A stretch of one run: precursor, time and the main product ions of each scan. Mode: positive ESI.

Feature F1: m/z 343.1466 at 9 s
(105.0283, 26); (106.0305, 5); (149.0669, 6); (163.0738, 100); (164.0771, 16); (237.9079, 8); (249.0826, 5); (282.0791, 5); (283.0201, 5); (296.0526, 5); (298.9894, 5); (300.9249, 5); (302.1999, 5); (316.8643, 5)

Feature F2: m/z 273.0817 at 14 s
(85.0242, 41); (113.0698, 31); (127.0367, 34); (143.0183, 24); (145.0468, 38); (155.0184, 28); (161.0255, 39); (174.0445, 31); (183.0463, 76); (191.0382, 25); (192.0538, 100); (203.0418, 48); (233.0482, 34); (263.0624, 79)

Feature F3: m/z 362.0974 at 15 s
(85.0233, 10); (127.0353, 12); (145.0466, 16); (163.0609, 11); (183.0485, 14); (185.0403, 43); (192.0548, 32); (200.0422, 15); (203.0513, 100); (209.0487, 12); (263.0615, 21); (272.0638, 25); (273.0827, 45); (281.0722, 30)

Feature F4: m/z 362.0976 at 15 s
(85.0233, 22); (127.0334, 16); (145.0474, 33); (163.0593, 16); (183.0498, 21); (185.0394, 43); (192.0540, 18); (200.0436, 20); (203.0504, 100); (263.0580, 22); (264.0761, 17); (272.0674, 23); (273.0819, 60); (281.0708, 34)

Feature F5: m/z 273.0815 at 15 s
(85.0230, 44); (113.0662, 67); (145.0424, 27); (155.0147, 23); (173.0294, 53); (183.0486, 56); (191.0359, 35); (192.0545, 100); (193.0506, 29); (200.0430, 68); (203.0377, 87); (263.0600, 73); (264.0724, 24); (265.0598, 31)

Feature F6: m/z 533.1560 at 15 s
(145.0459, 12); (200.0423, 10); (264.0760, 19); (272.0654, 27); (273.0813, 50); (281.0696, 45); (353.0417, 16); (353.0910, 25); (354.1081, 100); (355.1090, 21); (362.0973, 83); (363.0991, 10); (365.0962, 12); (443.1246, 15)

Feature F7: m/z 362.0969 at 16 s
(85.0242, 30); (127.0352, 30); (145.0451, 45); (163.0622, 34); (185.0410, 56); (191.0382, 17); (192.0528, 21); (200.0419, 15); (203.0512, 100); (263.0617, 20); (272.0685, 25); (273.0789, 26); (281.0703, 52); (293.0710, 13)

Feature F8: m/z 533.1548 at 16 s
(192.0594, 10); (245.0487, 12); (272.0647, 36); (273.0832, 32); (276.0023, 12); (277.0029, 13); (281.0707, 51); (353.0377, 21); (353.0929, 14); (354.1054, 54); (355.1092, 15); (362.0967, 100); (365.1039, 11); (443.1213, 26)

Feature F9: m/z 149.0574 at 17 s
(84.0394, 11); (85.0234, 2); (102.0490, 4); (105.0287, 11); (106.0323, 2); (111.0205, 1); (130.0476, 6); (130.0943, 2); (131.0512, 4); (131.0997, 2); (131.9995, 3); (132.0615, 1); (137.0269, 2); (149.0575, 100)

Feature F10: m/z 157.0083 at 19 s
(115.0249, 7); (125.0637, 9); (130.0550, 11); (131.0169, 10); (133.0317, 8); (138.0494, 10); (139.0018, 13); (139.0466, 11); (139.0765, 7); (141.0158, 13); (143.0267, 5); (146.0227, 12); (149.0053, 10); (157.0069, 100)

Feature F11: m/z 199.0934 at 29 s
(112.0377, 21); (126.0541, 44); (136.0334, 30); (141.0400, 29); (158.0343, 34); (159.0175, 25); (160.0221, 21); (161.0667, 23); (163.0538, 36); (163.0823, 22); (164.1071, 21); (173.0090, 33); (180.1200, 21); (199.0957, 100)

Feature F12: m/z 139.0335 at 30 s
(111.0033, 14); (120.0000, 6); (122.0382, 8); (139.0338, 100)

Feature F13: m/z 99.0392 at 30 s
(81.0276, 14); (99.0388, 100)

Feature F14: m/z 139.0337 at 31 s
(80.9392, 7); (81.0266, 16); (82.0609, 8); (97.0205, 7); (97.0618, 12); (99.0398, 7); (110.9952, 19); (111.0447, 6); (111.0741, 7); (121.0364, 7); (122.0304, 7); (122.0544, 5); (127.0293, 10); (139.0343, 100)

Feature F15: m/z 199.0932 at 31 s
(101.0583, 11); (126.0544, 34); (129.0614, 12); (137.0579, 11); (139.0316, 18); (141.0540, 14); (152.0685, 12); (154.9978, 11); (173.0097, 20); (180.0603, 12); (181.0473, 10); (183.1013, 13); (188.9194, 10); (199.0954, 100)

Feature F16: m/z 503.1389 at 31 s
(149.0665, 8); (154.0648, 7); (201.0167, 8); (233.9938, 6); (271.0479, 10); (304.0062, 6); (329.0880, 7); (340.1032, 7); (341.0887, 11); (345.0729, 6); (345.1000, 7); (387.0973, 7); (390.0034, 8); (503.1392, 100)

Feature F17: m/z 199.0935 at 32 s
(79.0501, 8); (133.0279, 7); (139.0316, 7); (139.0721, 6); (151.0345, 6); (153.0295, 12); (166.1085, 6); (173.0049, 9); (176.9800, 7); (181.0893, 6); (181.1566, 8); (182.9603, 9); (191.0193, 12); (199.0942, 100)

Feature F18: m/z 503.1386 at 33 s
(189.0736, 5); (200.0701, 3); (271.0769, 3); (285.0446, 3); (286.9683, 3); (286.9950, 4); (287.0451, 6); (294.1431, 3); (301.0317, 4); (320.9686, 4); (325.0857, 4); (338.1202, 4); (341.0837, 19); (503.1387, 100)

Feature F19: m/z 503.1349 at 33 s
(163.0563, 5); (201.0778, 3); (203.0291, 3); (271.0458, 4); (289.0392, 3); (300.0135, 3); (325.0855, 3); (341.0865, 19); (342.0886, 9); (353.1086, 3); (371.1068, 3); (443.6737, 5); (470.4860, 4); (503.1379, 100)

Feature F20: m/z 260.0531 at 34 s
(89.0620, 32); (136.0375, 32); (144.0256, 52); (144.0969, 32); (184.0031, 37); (197.0381, 43); (199.9745, 36); (202.0486, 43); (229.9865, 35); (233.1023, 36); (234.9751, 32); (241.0697, 40); (242.1032, 32); (260.0544, 100)

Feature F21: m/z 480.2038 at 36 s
(85.0149, 9); (120.0757, 23); (121.0839, 8); (128.1070, 9); (157.0459, 9); (166.0844, 100); (167.0870, 21); (190.1080, 8); (226.0007, 7); (229.0228, 8); (243.0060, 8); (307.1430, 8); (337.1086, 51); (469.0264, 7)

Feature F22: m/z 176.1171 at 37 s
(83.0644, 9); (85.0585, 7); (111.0732, 8); (115.0725, 15); (129.0527, 7); (129.0920, 8); (131.9998, 6); (136.9210, 8); (141.0831, 7); (154.1132, 5); (157.0814, 12); (159.0741, 6); (172.9716, 9); (176.1180, 100)

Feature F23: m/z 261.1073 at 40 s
(80.9441, 6); (130.0493, 9); (157.0455, 10); (159.0744, 7); (172.0628, 11); (185.0800, 7); (193.0420, 10); (196.0285, 7); (196.1376, 7); (204.0537, 8); (213.9702, 12); (243.1157, 7); (245.1001, 7); (261.1102, 100)

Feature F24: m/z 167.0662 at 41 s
(79.0516, 6); (105.0311, 15); (107.0465, 8); (109.0236, 6); (120.0763, 100); (121.0588, 7); (122.0836, 6); (122.9860, 5); (131.9485, 6); (137.1004, 7); (150.0633, 5); (162.0060, 5); (167.0655, 70)

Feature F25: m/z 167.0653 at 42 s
(86.0602, 9); (102.9529, 7); (105.0265, 12); (109.0193, 6); (120.0771, 100); (125.9776, 5); (131.0459, 7); (131.0981, 10); (145.0114, 5); (150.0724, 7); (155.0081, 7); (165.0520, 12); (167.0665, 100)

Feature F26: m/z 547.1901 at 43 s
(96.0756, 6); (160.0431, 5); (167.0922, 8); (197.0018, 6); (233.0784, 23); (234.0713, 9); (301.0382, 6); (331.0539, 6); (333.1222, 5); (337.1059, 100); (338.1085, 24); (341.1122, 8); (353.0877, 7); (544.1418, 7)

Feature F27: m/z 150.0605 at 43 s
(103.0328, 14); (105.0304, 100); (132.0014, 18); (135.0319, 14); (150.0603, 69)

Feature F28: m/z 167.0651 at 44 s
(84.9536, 14); (105.0289, 5); (111.0402, 5); (123.0416, 5); (149.0562, 4); (149.0837, 4); (149.1023, 6); (167.0657, 100)

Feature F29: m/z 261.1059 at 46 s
(154.0150, 7); (154.9291, 9); (160.9857, 10); (164.9162, 10); (190.9531, 8); (197.0628, 9); (197.9556, 7); (215.9834, 7); (216.1205, 7); (217.0050, 11); (220.8640, 7); (244.0611, 8); (251.0249, 7); (261.1093, 100)

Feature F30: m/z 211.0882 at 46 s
(94.0687, 5); (105.0297, 24); (106.0378, 5); (123.0757, 7); (135.1257, 5); (144.0025, 11); (149.0570, 100); (150.0637, 11); (157.0092, 8); (165.0028, 6); (167.0696, 21); (179.0648, 7); (189.0040, 6); (196.0301, 9)

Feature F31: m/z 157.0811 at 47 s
(95.0447, 6); (97.0066, 4); (97.0673, 12); (99.0373, 8); (106.9875, 6); (110.0561, 4); (111.0767, 5); (112.0910, 5); (126.9513, 8); (131.0000, 5); (139.0731, 11); (141.0897, 9); (145.0351, 8); (157.0788, 100)

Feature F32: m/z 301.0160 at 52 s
(152.0383, 6); (157.0812, 35); (186.0883, 31); (204.0295, 9); (208.0594, 7); (212.0153, 6); (219.0410, 6); (221.0167, 9); (221.0576, 100); (222.0521, 8); (222.0653, 8); (223.0522, 14); (249.0257, 7); (301.0151, 20)

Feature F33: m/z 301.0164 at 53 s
(151.0370, 6); (157.0838, 9); (168.0571, 6); (169.0476, 9); (184.0071, 5); (186.0885, 25); (187.0938, 6); (204.0301, 11); (221.0572, 100); (222.0618, 25); (223.0540, 18); (227.0942, 5); (246.0726, 5); (301.0158, 18)

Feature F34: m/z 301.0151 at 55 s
(153.0352, 4); (157.0825, 3); (163.0721, 4); (185.0815, 9); (186.0871, 15); (187.0263, 4); (204.0313, 5); (219.0488, 4); (221.0572, 100); (222.0626, 18); (223.0564, 17); (223.1192, 3); (230.0751, 3); (301.0150, 7)

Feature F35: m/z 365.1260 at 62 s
(157.0798, 27); (165.0883, 16); (181.0802, 27); (203.0046, 17); (203.0728, 21); (207.0604, 31); (215.0318, 25); (233.0773, 100); (242.0791, 16); (260.0597, 20); (269.9765, 16); (277.0635, 18); (284.1807, 17); (303.1165, 17)

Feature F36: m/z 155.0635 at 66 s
(83.0434, 46); (95.0443, 100); (112.0204, 64); (112.0713, 67); (113.9626, 51); (124.0443, 51); (126.0512, 54); (130.8915, 72); (131.0325, 62); (131.0463, 67); (131.9717, 46); (135.0206, 41); (140.0390, 54)

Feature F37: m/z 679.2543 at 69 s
(155.0575, 4); (261.1107, 3); (312.8481, 3); (337.0196, 3); (337.1046, 28); (338.1100, 9); (356.9773, 4); (365.1401, 100); (366.1368, 31); (522.0452, 3); (522.1043, 4); (551.9154, 3); (564.6854, 4); (661.0609, 3)

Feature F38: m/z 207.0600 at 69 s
(107.0832, 5); (113.9561, 5); (131.8978, 5); (148.0551, 6); (161.1164, 5); (164.9824, 5); (171.0641, 5); (180.0030, 4); (186.0517, 10); (188.1182, 7); (189.0984, 5); (191.1383, 7); (204.0591, 6); (207.0636, 100)

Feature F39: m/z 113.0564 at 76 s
(85.0590, 9); (90.9428, 9); (95.0454, 18); (103.0714, 5); (113.0558, 100)

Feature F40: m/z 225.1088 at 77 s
(116.9602, 7); (143.9333, 8); (151.0346, 6); (154.9384, 8); (159.9667, 8); (160.0346, 7); (161.0929, 6); (165.9202, 6); (167.0655, 7); (193.0186, 10); (203.0042, 8); (206.0701, 6); (207.1206, 6); (225.1086, 100)

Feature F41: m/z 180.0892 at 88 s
(108.0902, 11); (111.0804, 8); (125.0919, 7); (133.0383, 9); (143.1029, 10); (151.0667, 7); (157.9730, 7); (159.0849, 7); (161.0634, 7); (162.0800, 11); (171.0832, 100); (172.0850, 9); (173.0849, 7); (180.0891, 42)

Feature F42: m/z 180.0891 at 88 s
(118.0399, 11); (125.0889, 6); (133.0233, 5); (143.1024, 6); (144.0560, 6); (150.0761, 8); (151.0161, 5); (159.0332, 6); (162.0778, 7); (163.0811, 7); (165.1222, 5); (171.0834, 79); (174.9876, 5); (180.0896, 100)

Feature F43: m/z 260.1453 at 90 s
(83.0433, 5); (116.9616, 5); (125.0945, 16); (143.1042, 30); (144.0607, 5); (169.0291, 5); (171.0863, 36); (171.1865, 7); (180.0890, 100); (181.0947, 7); (199.0600, 6); (201.0488, 7); (217.0736, 15); (243.0264, 5)

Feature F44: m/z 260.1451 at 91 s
(107.0828, 3); (125.0899, 3); (135.0543, 3); (142.9399, 3); (143.1039, 25); (162.0819, 5); (171.0822, 68); (172.0766, 3); (179.0772, 5); (180.0893, 100); (199.0657, 9); (217.0773, 10); (240.0764, 3); (243.0268, 4)

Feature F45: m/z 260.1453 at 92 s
(125.0946, 6); (126.0959, 8); (143.1009, 29); (162.0771, 5); (171.0846, 43); (180.0885, 100); (181.0855, 6); (182.0820, 8); (199.0639, 5); (217.0747, 7); (218.0753, 7); (241.0448, 5); (243.0135, 4); (243.0304, 6)

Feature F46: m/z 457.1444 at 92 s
(143.1048, 15); (181.0566, 10); (185.0643, 7); (199.0618, 9); (203.0811, 7); (296.9774, 8); (297.0410, 49); (315.0443, 100); (317.0292, 7); (333.0503, 9); (333.2076, 8); (377.0095, 6); (439.1301, 7); (457.1424, 11)

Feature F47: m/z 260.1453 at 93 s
(125.0927, 5); (143.1047, 29); (158.9705, 3); (171.0831, 41); (180.0892, 100); (181.0503, 3); (181.0922, 4); (182.0881, 4); (199.0651, 4); (215.0373, 3); (217.0723, 5); (218.0696, 3); (235.0871, 6); (243.0319, 5)

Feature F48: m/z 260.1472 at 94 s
(97.0964, 4); (107.0810, 4); (125.0956, 10); (142.0180, 4); (143.1024, 21); (171.0841, 27); (172.0845, 5); (173.0454, 3); (180.0888, 100); (181.0977, 5); (188.0897, 3); (217.0759, 9); (235.0823, 4); (243.0319, 9)

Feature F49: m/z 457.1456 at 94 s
(250.0641, 7); (267.0757, 8); (289.0799, 13); (297.0370, 74); (298.0295, 7); (313.0586, 10); (315.0419, 100); (317.0551, 19); (337.1085, 7); (350.9437, 10); (361.0408, 8); (409.1373, 8); (409.1816, 7); (439.9585, 8)

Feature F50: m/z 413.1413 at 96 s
(99.0790, 8); (183.0771, 9); (183.1021, 42); (209.0703, 8); (219.0435, 9); (251.0083, 26); (252.0098, 9); (253.1467, 10); (254.0108, 11); (283.0029, 10); (336.0640, 8); (349.1200, 11); (411.2355, 9); (413.1413, 100)

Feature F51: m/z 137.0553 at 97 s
(79.0134, 8); (79.0499, 10); (95.0446, 16); (106.9663, 8); (118.9226, 7); (120.0810, 7); (127.0528, 7); (137.0550, 100)

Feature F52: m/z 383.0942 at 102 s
(181.0786, 11); (182.0824, 8); (185.0377, 9); (213.1215, 10); (221.0565, 9); (223.0970, 19); (224.0926, 6); (225.1004, 13); (226.0749, 6); (226.1131, 6); (229.0880, 6); (252.0719, 6); (285.0155, 8); (383.0985, 100)

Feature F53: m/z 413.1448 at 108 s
(149.0533, 11); (163.0609, 9); (203.0659, 10); (215.0597, 9); (225.1090, 14); (250.0746, 10); (251.0863, 10); (255.0572, 8); (255.1163, 11); (263.0574, 7); (283.0398, 11); (295.0544, 8); (387.0529, 8); (413.1458, 100)

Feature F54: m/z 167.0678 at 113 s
(84.9555, 6); (91.9390, 6); (95.0817, 7); (99.0414, 6); (105.0300, 12); (107.0445, 5); (107.0827, 10); (109.0630, 9); (121.0940, 6); (125.9781, 11); (150.0851, 7); (167.0672, 100)

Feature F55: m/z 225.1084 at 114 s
(91.0479, 6); (105.0338, 4); (111.0749, 7); (114.0604, 4); (128.9482, 4); (141.9591, 6); (148.0278, 5); (164.1811, 6); (179.1154, 7); (190.0802, 5); (206.0579, 4); (207.0947, 10); (207.1263, 5); (225.1095, 100)

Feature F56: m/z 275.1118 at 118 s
(117.0659, 4); (137.0562, 4); (170.0865, 4); (173.9838, 4); (202.0562, 5); (207.1344, 5); (218.0748, 5); (219.0519, 5); (219.0854, 5); (233.0090, 4); (235.0973, 4); (259.1247, 7); (264.0783, 4); (275.1097, 100)

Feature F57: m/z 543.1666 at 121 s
(169.0774, 7); (225.1040, 34); (285.0409, 8); (285.1656, 7); (287.1159, 10); (297.1344, 9); (337.1034, 100); (338.1087, 37); (339.1202, 10); (348.0953, 7); (354.0879, 8); (365.1368, 30); (460.0230, 9); (543.1616, 55)

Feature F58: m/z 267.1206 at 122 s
(152.0397, 7); (169.0477, 8); (177.0053, 7); (189.1634, 6); (191.0585, 9); (193.1079, 8); (203.1157, 7); (222.0818, 6); (227.0165, 12); (246.0611, 11); (250.0804, 6); (250.1450, 9); (255.0468, 7); (267.1227, 100)

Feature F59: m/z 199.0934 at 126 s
(105.0507, 3); (119.0891, 3); (121.0652, 3); (126.0204, 3); (129.0488, 3); (139.0736, 4); (149.0542, 4); (155.0491, 4); (166.0655, 7); (181.0854, 46); (182.0912, 3); (183.0999, 14); (188.9671, 3); (199.0925, 100)

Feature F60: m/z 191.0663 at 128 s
(144.1001, 6); (145.1015, 4); (147.0766, 5); (162.9908, 5); (164.9811, 9); (168.0763, 8); (169.0455, 9); (179.0354, 6); (191.0659, 100)

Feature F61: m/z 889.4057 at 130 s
(185.0963, 2); (217.1142, 2); (229.1203, 5); (247.1320, 15); (263.1240, 2); (265.0997, 5); (265.1432, 100); (266.1467, 23); (409.1981, 3); (427.2003, 8); (435.1116, 2); (441.1350, 3); (467.1920, 3); (560.8807, 2)

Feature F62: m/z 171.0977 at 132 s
(95.0444, 5); (109.0567, 6); (110.0664, 5); (111.0403, 5); (125.0947, 5); (127.0303, 9); (137.0941, 4); (141.0529, 12); (142.0553, 12); (151.0371, 5); (153.0910, 13); (169.0514, 7); (169.0789, 4); (171.0979, 100)

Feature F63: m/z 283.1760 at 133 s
(89.0556, 77); (133.0812, 99); (135.0853, 13); (137.0542, 33); (177.1088, 47); (195.1192, 22); (207.0687, 12); (219.1673, 16); (239.1503, 12); (244.0336, 12); (247.2372, 12); (265.1407, 12); (268.1251, 12); (283.1774, 100)

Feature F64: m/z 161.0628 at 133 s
(93.0597, 5); (105.0213, 4); (116.0270, 3); (126.0418, 5); (130.9965, 4); (133.0612, 5); (138.0392, 4); (139.0490, 12); (143.0683, 8); (146.0574, 5); (147.0394, 7); (148.0562, 11); (161.0615, 100)

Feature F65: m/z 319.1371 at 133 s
(149.0556, 5); (167.0502, 4); (171.0972, 4); (172.0783, 4); (175.1469, 5); (200.0960, 5); (213.1429, 4); (246.1059, 5); (261.1317, 10); (276.8568, 5); (303.1448, 10); (306.0984, 5); (317.1096, 5); (319.1350, 100)

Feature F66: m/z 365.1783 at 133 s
(87.0378, 1); (154.0602, 3); (167.0652, 4); (185.0815, 9); (203.1271, 2); (223.0924, 1); (256.0728, 1); (313.1074, 1); (324.2072, 4); (347.1660, 42); (348.1711, 4); (349.1786, 3); (363.1408, 2); (365.1791, 100)

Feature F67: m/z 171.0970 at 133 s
(83.0779, 4); (93.0281, 6); (95.0806, 5); (98.0664, 4); (107.0788, 5); (110.0653, 11); (135.0807, 5); (147.0181, 4); (148.0255, 7); (153.0894, 11); (155.0244, 6); (155.1052, 6); (159.0631, 5); (171.0970, 100)

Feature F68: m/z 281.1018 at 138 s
(153.0520, 21); (169.0393, 23); (184.0702, 38); (185.0781, 100); (191.0707, 22); (219.0631, 21); (221.0802, 64); (223.0525, 77); (223.0921, 36); (232.0620, 70); (235.0983, 25); (259.0647, 48); (263.0929, 60); (268.0698, 48)

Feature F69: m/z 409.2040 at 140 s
(187.0583, 1); (193.0801, 1); (209.0798, 9); (211.0912, 2); (241.1152, 1); (241.1456, 2); (251.0681, 1); (251.1198, 1); (298.0695, 1); (300.1162, 2); (391.1945, 17); (392.1999, 4); (407.1861, 4); (409.2054, 100)

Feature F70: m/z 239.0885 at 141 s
(97.0652, 7); (101.1109, 8); (135.0709, 7); (139.0326, 7); (147.0570, 8); (153.0834, 9); (161.7978, 10); (163.0761, 24); (166.0596, 10); (183.1035, 8); (218.1012, 8); (221.1171, 7); (224.0510, 8); (239.0896, 100)

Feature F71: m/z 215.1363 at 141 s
(95.0827, 7); (155.1051, 53); (156.1053, 11); (158.0277, 8); (158.0775, 7); (162.0748, 7); (173.1081, 6); (178.0936, 8); (181.0850, 10); (187.1149, 7); (196.1146, 8); (198.1528, 15); (208.0746, 7); (215.1335, 100)

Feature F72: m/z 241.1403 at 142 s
(99.0384, 5); (105.0668, 4); (114.0630, 4); (123.0804, 5); (126.0524, 4); (131.0845, 4); (165.1124, 4); (177.0945, 4); (179.1122, 5); (197.1269, 4); (205.1217, 6); (223.1074, 10); (223.1305, 5); (241.1404, 100)

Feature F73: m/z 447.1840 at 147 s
(145.0484, 6); (163.0574, 5); (187.1127, 4); (211.0938, 4); (233.0800, 7); (265.1427, 34); (266.1446, 8); (279.1265, 6); (285.1310, 17); (332.1449, 4); (373.1424, 4); (421.1819, 5); (445.2319, 6); (447.1840, 100)

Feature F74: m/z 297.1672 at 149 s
(82.0590, 2); (109.0637, 3); (123.0387, 2); (127.1140, 3); (137.0586, 5); (197.0509, 3); (235.1457, 3); (239.1132, 3); (260.0428, 3); (263.1276, 5); (279.1255, 7); (279.1544, 4); (295.1516, 11); (297.1674, 100)

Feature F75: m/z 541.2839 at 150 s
(151.0391, 13); (169.0460, 8); (181.0473, 16); (225.1096, 8); (249.1139, 13); (267.1559, 17); (283.1509, 33); (297.1683, 6); (337.1060, 19); (338.1066, 8); (497.2196, 6); (523.2722, 11); (539.1788, 27); (541.2836, 100)

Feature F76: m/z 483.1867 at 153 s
(145.0478, 29); (181.0465, 25); (205.0855, 87); (207.1008, 54); (219.1011, 27); (227.1246, 14); (239.1213, 30); (265.1361, 17); (267.1555, 100); (268.1560, 15); (303.1198, 45); (307.1136, 15); (321.1281, 17); (481.2639, 70)

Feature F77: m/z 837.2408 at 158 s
(156.0088, 13); (249.1125, 8); (250.1159, 2); (251.1255, 1); (267.1222, 6); (285.0203, 100); (286.0227, 12); (287.0175, 33); (288.0192, 4); (575.2098, 2)

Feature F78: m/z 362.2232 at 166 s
(80.0493, 62); (87.0382, 16); (89.0550, 100); (102.0628, 46); (124.0761, 25); (133.0829, 93); (146.0906, 48); (155.0893, 21); (167.0690, 19); (190.0930, 16); (199.0653, 16); (243.1538, 16); (327.1826, 20); (360.1610, 21)

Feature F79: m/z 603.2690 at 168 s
(181.0511, 1); (209.0465, 1); (227.0589, 5); (245.0692, 12); (246.0768, 1); (263.0799, 16); (264.0820, 2); (265.1010, 1); (309.1567, 1); (415.1642, 100); (416.1664, 23); (417.1701, 4); (433.1759, 6); (434.1794, 1)

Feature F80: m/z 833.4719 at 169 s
(151.0348, 2); (181.0471, 5); (193.1210, 1); (313.0833, 3); (343.0976, 2); (500.1981, 2); (644.0104, 2); (655.3088, 2); (713.1902, 2); (777.5856, 2); (829.4868, 2); (831.2230, 5); (831.2848, 1); (833.4723, 100)

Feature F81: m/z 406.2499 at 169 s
(80.0486, 27); (89.0554, 67); (102.0637, 12); (124.0766, 16); (133.0828, 100); (146.0879, 11); (177.1099, 52); (199.1231, 10); (221.1373, 23); (251.1344, 7); (267.0914, 12); (312.1642, 7); (389.1865, 8); (404.1794, 13)

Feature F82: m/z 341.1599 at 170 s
(125.0939, 3); (153.0507, 5); (155.0360, 6); (163.0732, 12); (169.0465, 93); (170.0558, 100); (171.0604, 9); (245.1150, 4); (291.1261, 11); (305.1349, 5); (323.1794, 4); (339.1811, 13); (339.2184, 5); (341.1586, 17)

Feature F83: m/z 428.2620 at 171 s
(80.0493, 32); (87.0382, 15); (89.0548, 52); (102.0634, 32); (124.0771, 36); (133.0832, 100); (134.0870, 17); (146.0893, 19); (155.0997, 45); (168.1040, 12); (177.1109, 59); (191.0977, 12); (221.1366, 21); (243.1527, 17)

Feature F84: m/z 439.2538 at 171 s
(89.0547, 97); (124.0792, 21); (133.0827, 81); (144.0730, 75); (166.0859, 98); (177.1102, 49); (188.1033, 65); (199.1228, 23); (210.1153, 55); (232.1255, 37); (254.1414, 26); (437.1741, 21); (437.2198, 45); (437.2522, 100)

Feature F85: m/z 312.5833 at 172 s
(133.0978, 9); (149.0565, 100); (181.0473, 19); (201.1628, 11); (209.1158, 14); (211.0744, 18); (237.0903, 12); (251.1029, 17); (259.2014, 9); (275.1619, 19); (277.1822, 12); (279.1425, 19); (293.1726, 11); (295.1549, 10)

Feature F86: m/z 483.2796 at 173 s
(89.0549, 89); (133.0827, 100); (144.0742, 38); (155.0993, 13); (166.0884, 85); (177.1103, 61); (188.1004, 55); (199.1247, 9); (210.1148, 64); (221.1379, 30); (232.1305, 33); (254.1415, 12); (283.1514, 25); (481.2387, 36)

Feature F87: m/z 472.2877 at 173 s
(89.0558, 59); (102.0629, 17); (111.0696, 11); (124.0779, 16); (133.0830, 100); (146.0929, 20); (155.0971, 23); (175.0967, 12); (177.1101, 53); (199.1232, 23); (221.1387, 37); (243.1481, 11); (265.1582, 17); (469.2746, 15)

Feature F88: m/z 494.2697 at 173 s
(133.0812, 5); (144.0741, 3); (151.0369, 29); (153.0519, 4); (169.0475, 6); (185.0787, 12); (265.1397, 3); (283.1507, 4); (295.0809, 8); (313.0917, 9); (491.2598, 12); (491.7602, 8); (492.2624, 4); (494.2700, 100)

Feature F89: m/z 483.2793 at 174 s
(89.0563, 37); (133.0832, 100); (144.0740, 53); (166.0900, 43); (177.1080, 66); (180.0666, 16); (188.1024, 50); (210.1128, 21); (221.1405, 23); (254.1422, 23); (279.0883, 16); (283.1496, 50); (463.2233, 15); (481.2455, 68)

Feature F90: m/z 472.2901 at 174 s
(89.0564, 60); (102.0628, 21); (133.0835, 100); (175.0963, 13); (177.1103, 58); (199.1228, 37); (221.1392, 26); (233.0768, 20); (261.0996, 14); (263.1249, 15); (266.1463, 14); (307.1186, 12); (469.2734, 66); (470.2569, 14)

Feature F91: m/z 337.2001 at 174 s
(145.0875, 3); (167.1078, 3); (173.0915, 4); (181.1188, 3); (209.0635, 3); (240.0905, 3); (251.0892, 3); (277.1295, 2); (317.2061, 2); (321.1210, 2); (329.1345, 3); (335.1515, 14); (335.1773, 20); (337.1994, 100)

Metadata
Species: Homo sapiens
Mass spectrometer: maXis
Run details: material: skin; clinical group: healthy
Title: DrugMetabolism
Tags: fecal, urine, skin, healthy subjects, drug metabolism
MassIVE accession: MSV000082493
